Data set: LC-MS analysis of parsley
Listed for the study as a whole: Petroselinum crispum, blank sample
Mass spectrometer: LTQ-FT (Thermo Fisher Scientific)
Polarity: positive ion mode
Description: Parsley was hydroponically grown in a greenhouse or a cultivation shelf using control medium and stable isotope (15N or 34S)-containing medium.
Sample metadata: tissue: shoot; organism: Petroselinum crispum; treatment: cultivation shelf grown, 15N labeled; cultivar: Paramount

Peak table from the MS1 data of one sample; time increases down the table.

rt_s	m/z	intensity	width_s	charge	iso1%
3050	471.2066	1.6e4	20	1	23
3052	575.3459	1.8e4	18	1	31
3052	611.2222	1.7e4	14	1	24
3052	841.4123	1.6e4	16	1	31
3052	549.1570	1.5e4	16	1	25
3055	571.1331	1.5e4	19	1	19
3060	425.1461	6.5e4	19	1	15
3060	851.2667	2.8e4	14	1	31
3060	703.3004	1.8e4	14	1	28
3062	443.1568	5.3e4	17	1	13
3062	407.1352	3.6e4	14	1	13
3062	995.3104	2.6e4	19	1	39
3064	442.2665	7.0e4	14	1	14
3064	481.1130	4.8e4	17	1	11
3064	488.2151	1.8e4	17	1	20
3067	653.2420	2.1e4	23	1	29
3069	476.1782	2.6e4	14	1	11
3069	500.2726	1.9e4	14	-	-
3069	679.2581	1.5e4	18	1	35
3071	529.2388	5.9e4	14	1	15
3071	589.2732	4.6e4	11	1	17
3071	607.3356	2.8e4	14	1	20
3076	565.1584	4.8e4	184	-	-
3076	767.2079	3.3e4	14	1	27
3076	699.2845	1.9e4	16	1	28
3078	677.1931	2.7e4	11	-	-
3078	439.2556	2.0e4	14	1	17
3078	324.2085	1.5e4	246	1	20
3080	295.1033	1.9e4	18	-	-
3083	697.2688	3.3e4	27	-	-
3085	487.1962	4.5e4	18	1	13
3085	935.3249	4.0e4	11	1	33
3085	914.5027	2.4e4	11	1	25
3087	631.2058	6.9e4	18	1	20
3089	651.1431	1.5e4	61	-	-
3092	751.1906	3.3e4	15	1	42
3092	719.2236	1.8e4	17	1	34
3094	667.2941	7.2e4	11	1	20
3094	293.1968	6.1e4	9	1	10
3094	444.2136	4.1e4	17	2	35
